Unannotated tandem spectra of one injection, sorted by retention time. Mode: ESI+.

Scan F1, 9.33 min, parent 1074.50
{"productMz": [926.346, 1056.382, 1045.418, 740.286, 927.354, 869.326, 1067.567, 1069.524, 1057.416, 1064.006, 1046.439, 909.330, 1062.643, 1058.392, 741.277, 870.330, 1071.009, 1069.791, 1056.560, 1062.969, 1070.607, 1067.756], "y": [100, 73, 71, 54, 52, 48, 42, 42, 36, 35, 34, 33, 30, 30, 26, 26, 23, 23, 22, 22, 22, 21]}

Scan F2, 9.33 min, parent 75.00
{"productMz": [59.054, 69.045, 53.002, 60.052, 53.038, 72.045, 72.084, 70.063, 61.041, 68.051, 58.869, 51.023, 61.027, 55.053, 60.079], "y": [100, 33, 17, 16, 9, 9, 9, 7, 7, 7, 7, 7, 6, 6, 4]}

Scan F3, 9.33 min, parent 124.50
{"productMz": [118.084, 58.064, 59.071, 73.065, 65.037, 59.049, 77.037, 107.072, 121.027, 114.090, 70.063, 72.079, 102.058, 105.032, 79.053, 55.052, 117.066, 91.053, 67.053, 119.090, 108.079, 116.070], "y": [100, 66, 23, 19, 19, 17, 16, 14, 13, 13, 11, 11, 10, 10, 10, 10, 9, 9, 8, 8, 8, 7]}

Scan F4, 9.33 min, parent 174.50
{"productMz": [162.113, 149.023, 135.045, 73.065, 170.098, 105.033, 130.086, 133.066, 84.081, 70.066, 93.068, 158.096, 117.066, 116.069, 163.038, 135.113, 157.091, 69.072, 103.040, 77.038, 84.961, 120.079], "y": [100, 78, 52, 36, 30, 30, 28, 28, 28, 27, 26, 24, 24, 24, 23, 23, 21, 21, 19, 18, 18, 18]}

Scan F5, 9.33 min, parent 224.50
{"productMz": [73.065, 205.161, 207.161, 131.107, 149.025, 217.108, 220.183, 173.083, 219.177, 59.050, 159.067, 155.071, 165.055, 206.165, 177.129, 93.071, 129.071, 119.050, 145.103, 91.052, 222.120, 170.064], "y": [100, 43, 41, 38, 30, 25, 17, 11, 10, 10, 10, 9, 8, 8, 8, 7, 7, 7, 7, 7, 7, 6]}

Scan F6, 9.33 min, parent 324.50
{"productMz": [139.038, 131.066, 316.100, 301.146, 317.121, 215.117, 180.104, 321.130, 319.121, 303.155, 256.096, 163.088, 317.199, 295.218, 305.151, 241.096, 216.102, 283.122, 265.120, 199.170, 297.192, 255.116], "y": [100, 98, 76, 76, 69, 65, 61, 60, 50, 50, 46, 46, 45, 45, 43, 42, 41, 41, 41, 41, 40, 38]}

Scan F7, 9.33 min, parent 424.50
{"productMz": [133.087, 89.059, 177.112, 415.259, 414.761, 180.103, 195.128, 406.252, 403.185, 417.174, 406.751, 413.266, 414.278, 149.026, 384.236, 419.221, 185.119, 221.138, 409.186, 421.181, 243.154, 412.283], "y": [100, 59, 54, 40, 35, 32, 31, 28, 26, 24, 24, 23, 22, 21, 21, 21, 21, 20, 20, 19, 19, 19]}

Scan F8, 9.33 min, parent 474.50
{"productMz": [341.019, 445.125, 429.093, 133.088, 342.020, 457.275, 446.119, 465.287, 462.159, 470.275, 177.113, 147.066, 89.060, 447.127, 456.776, 369.125, 430.092, 459.175, 455.209, 463.184, 453.211, 207.037], "y": [100, 92, 59, 49, 43, 41, 35, 34, 34, 33, 32, 31, 30, 29, 28, 27, 27, 26, 24, 24, 23, 22]}

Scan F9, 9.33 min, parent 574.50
{"productMz": [569.293, 133.085, 570.289, 553.317, 562.345, 565.284, 567.323, 89.059, 553.832, 545.317, 564.367, 551.235, 554.323, 177.111, 571.287, 568.332, 561.309, 567.831, 239.149, 543.303, 283.176, 371.227], "y": [100, 44, 31, 30, 29, 28, 28, 25, 23, 23, 22, 21, 19, 17, 16, 15, 13, 12, 11, 11, 10, 10]}

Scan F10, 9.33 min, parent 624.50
{"productMz": [166.088, 619.757, 620.257, 120.082, 620.756, 611.251, 497.203, 133.087, 606.373, 597.862, 313.160, 177.110, 611.360, 619.872, 610.185, 598.362, 606.874, 382.177, 167.091, 589.349, 621.260, 537.215], "y": [100, 63, 59, 56, 31, 27, 22, 22, 20, 19, 17, 17, 15, 15, 14, 12, 12, 12, 12, 11, 11, 11]}

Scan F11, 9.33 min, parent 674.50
{"productMz": [177.089, 657.708, 642.366, 668.697, 672.416, 324.157, 654.758, 671.319, 133.087, 658.210, 120.081, 663.895, 660.710, 650.397, 654.263, 653.380, 669.290, 669.201, 655.255, 657.357, 664.389, 650.729], "y": [100, 66, 61, 59, 56, 56, 51, 48, 44, 43, 42, 42, 42, 42, 40, 40, 39, 37, 37, 36, 33, 32]}

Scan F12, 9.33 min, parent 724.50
{"productMz": [699.282, 177.088, 699.787, 698.793, 718.257, 710.276, 700.281, 120.081, 324.156, 721.268, 713.334, 718.763, 717.369, 700.790, 709.774, 717.773, 710.777, 711.276, 719.264, 654.758, 721.771, 497.197], "y": [100, 62, 54, 36, 35, 33, 31, 30, 28, 25, 24, 22, 21, 20, 17, 17, 17, 15, 15, 13, 13, 13]}

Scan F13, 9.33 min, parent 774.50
{"productMz": [761.398, 757.355, 762.400, 763.391, 767.464, 769.983, 770.217, 758.231, 764.429, 760.230, 759.228, 762.229, 770.473, 769.479, 765.726, 759.363, 769.725, 766.471, 756.207, 765.974, 752.774, 759.463], "y": [100, 54, 41, 30, 28, 27, 27, 25, 25, 25, 24, 24, 24, 21, 21, 20, 20, 20, 20, 19, 19, 19]}

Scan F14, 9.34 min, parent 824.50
{"productMz": [805.423, 824.491, 801.392, 806.418, 807.439, 802.393, 811.494, 797.994, 821.264, 821.509, 803.494, 808.424, 819.368, 803.396, 801.259, 797.742, 822.258, 809.487, 812.495, 801.490, 820.515, 814.489], "y": [100, 55, 52, 39, 35, 22, 21, 18, 17, 17, 16, 16, 15, 14, 13, 13, 13, 12, 12, 12, 12, 12]}

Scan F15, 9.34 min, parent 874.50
{"productMz": [872.544, 868.510, 872.321, 869.505, 851.460, 853.524, 856.347, 853.274, 850.459, 853.781, 857.335, 852.459, 853.031, 870.520, 855.503, 854.032, 856.526, 858.508, 857.035, 856.772, 863.238, 863.534], "y": [100, 78, 67, 53, 50, 45, 41, 38, 36, 35, 33, 26, 25, 21, 20, 17, 16, 15, 15, 14, 14, 14]}

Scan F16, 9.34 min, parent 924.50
{"productMz": [912.551, 917.498, 913.545, 918.503, 919.527, 914.565, 921.405, 907.455, 910.283, 909.312, 895.530, 909.548, 915.536, 911.572, 908.822, 907.807, 908.564, 915.043, 909.054, 901.523, 915.827, 914.229], "y": [100, 60, 49, 27, 27, 26, 25, 21, 19, 19, 16, 15, 14, 14, 14, 14, 14, 13, 13, 13, 12, 12]}

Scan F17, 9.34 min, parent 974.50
{"productMz": [956.568, 957.577, 961.517, 962.533, 958.569, 963.512, 939.536, 971.376, 951.576, 954.543, 972.377, 970.279, 963.875, 960.913, 953.241, 952.449, 952.273, 961.352, 966.300, 960.547, 951.930, 959.579], "y": [100, 62, 58, 27, 24, 21, 20, 18, 17, 16, 16, 15, 15, 14, 13, 12, 12, 12, 12, 12, 12, 12]}

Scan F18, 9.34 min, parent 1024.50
{"productMz": [1022.444, 1005.558, 1020.935, 1010.549, 1021.911, 1002.110, 1021.606, 1016.936, 1011.599, 1021.303, 1021.509, 1022.258, 1016.605, 1009.496, 1002.276, 1004.561, 1017.613, 1013.990, 1001.578, 1006.961, 1003.458, 1009.982], "y": [100, 91, 85, 85, 74, 67, 66, 64, 63, 61, 61, 61, 56, 56, 56, 54, 53, 51, 51, 48, 48, 48]}

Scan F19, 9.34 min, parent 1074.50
{"productMz": [926.354, 740.278, 1055.547, 1045.413, 1056.389, 1056.531, 927.345, 1062.626, 1063.318, 1065.546, 1046.419, 1068.579, 1067.552, 1054.583, 869.331, 1057.388, 1055.408, 1059.271, 909.320, 1064.287, 1062.970, 1068.324], "y": [100, 84, 72, 65, 58, 57, 55, 50, 49, 46, 45, 45, 44, 42, 41, 37, 34, 33, 32, 31, 31, 30]}

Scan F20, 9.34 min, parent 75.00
{"productMz": [59.051, 69.043, 61.039, 60.048, 55.052, 53.001, 72.079, 60.080, 70.064, 73.063], "y": [100, 18, 14, 11, 10, 9, 8, 6, 5, 4]}

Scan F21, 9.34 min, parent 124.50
{"productMz": [58.064, 118.084, 59.048, 73.063, 70.064, 65.038, 59.071, 72.080, 91.054, 121.027, 115.056, 119.085, 77.039, 93.059, 81.067, 109.008, 108.080, 107.076, 105.032, 51.023, 117.054, 55.053], "y": [100, 100, 43, 39, 35, 32, 24, 23, 21, 21, 19, 17, 16, 14, 13, 13, 13, 12, 12, 12, 11, 11]}

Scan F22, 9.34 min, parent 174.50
{"productMz": [162.112, 149.025, 135.045, 157.097, 70.066, 73.065, 130.084, 91.054, 77.038, 156.082, 107.050, 103.039, 84.081, 135.102, 163.039, 79.054, 163.122, 107.081, 169.097, 105.034, 93.069, 105.070], "y": [100, 55, 36, 34, 28, 28, 24, 23, 21, 20, 19, 19, 17, 17, 17, 17, 16, 16, 15, 15, 15, 14]}

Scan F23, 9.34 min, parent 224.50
{"productMz": [73.065, 207.160, 205.160, 131.108, 149.025, 217.109, 59.049, 159.070, 165.056, 155.071, 220.184, 219.177, 173.082, 207.032, 69.071, 189.140, 222.113, 174.087, 119.086, 197.120, 208.167, 129.063], "y": [100, 37, 34, 34, 33, 31, 13, 12, 10, 10, 9, 9, 8, 8, 8, 7, 7, 7, 6, 6, 6, 6]}

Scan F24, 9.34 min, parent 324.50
{"productMz": [301.135, 131.062, 316.097, 139.038, 317.110, 302.109, 311.136, 215.120, 317.200, 295.227, 315.084, 187.095, 273.145, 141.057, 303.275, 319.130, 314.155, 309.179, 321.135, 321.180, 318.191, 165.090], "y": [100, 76, 68, 65, 48, 43, 38, 36, 32, 32, 32, 31, 31, 30, 29, 29, 28, 27, 27, 27, 27, 26]}

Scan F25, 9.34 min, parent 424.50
{"productMz": [133.085, 89.060, 177.112, 180.102, 406.249, 415.255, 416.241, 414.761, 403.192, 417.173, 327.184, 185.115, 413.262, 409.188, 404.232, 221.138, 231.127, 414.271, 149.022, 421.247, 175.095, 419.163], "y": [100, 67, 49, 28, 26, 25, 24, 23, 22, 22, 22, 20, 20, 19, 18, 18, 17, 17, 17, 16, 16, 16]}

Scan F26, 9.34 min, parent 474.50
{"productMz": [133.087, 445.121, 341.021, 465.286, 429.087, 89.061, 463.208, 342.023, 221.088, 446.124, 147.067, 457.274, 369.123, 177.114, 470.278, 462.166, 431.093, 447.118, 453.216, 298.243, 465.195, 459.290], "y": [100, 100, 95, 63, 58, 53, 50, 50, 46, 46, 45, 45, 43, 42, 40, 39, 36, 36, 34, 34, 34, 33]}

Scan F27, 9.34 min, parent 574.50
{"productMz": [569.293, 567.314, 553.319, 133.085, 562.344, 564.363, 570.291, 554.326, 553.836, 177.112, 571.281, 89.059, 555.314, 572.315, 545.319, 565.250, 560.317, 553.235, 567.834, 551.227, 563.239, 551.283], "y": [100, 47, 46, 32, 29, 22, 22, 20, 18, 17, 17, 15, 13, 13, 13, 13, 12, 11, 11, 11, 11, 10]}

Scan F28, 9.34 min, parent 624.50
{"productMz": [166.087, 620.254, 619.754, 120.081, 611.244, 620.759, 497.204, 133.087, 606.374, 313.156, 612.230, 177.109, 597.860, 167.090, 610.186, 537.213, 382.176, 606.872, 89.060, 621.260, 598.358, 620.373], "y": [100, 63, 57, 56, 27, 26, 20, 19, 17, 16, 14, 14, 14, 12, 12, 12, 11, 10, 10, 10, 10, 10]}

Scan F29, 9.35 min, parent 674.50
{"productMz": [177.087, 642.370, 672.407, 650.895, 657.705, 650.389, 641.884, 652.390, 664.358, 660.717, 658.202, 661.218, 655.271, 671.326, 669.313, 660.859, 133.085, 650.721, 651.403, 669.208, 663.897, 654.758], "y": [100, 94, 93, 89, 87, 76, 72, 68, 67, 62, 61, 60, 49, 48, 46, 46, 44, 44, 43, 43, 42, 39]}

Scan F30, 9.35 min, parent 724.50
{"productMz": [699.786, 699.288, 177.088, 698.788, 700.289, 718.264, 710.273, 324.157, 718.760, 120.082, 709.782, 719.258, 717.373, 710.775, 700.787, 717.772, 713.344, 721.276, 705.287, 701.297, 711.284, 654.765], "y": [100, 99, 61, 60, 53, 51, 41, 33, 29, 27, 26, 26, 25, 25, 23, 22, 21, 17, 17, 15, 14, 14]}

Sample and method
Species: Homo sapiens
Mass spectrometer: TripleTOF 5600+
Method: SWATH positive mode
Clinical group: NASH with hepatocellular carcinoma
Material: serum
Title: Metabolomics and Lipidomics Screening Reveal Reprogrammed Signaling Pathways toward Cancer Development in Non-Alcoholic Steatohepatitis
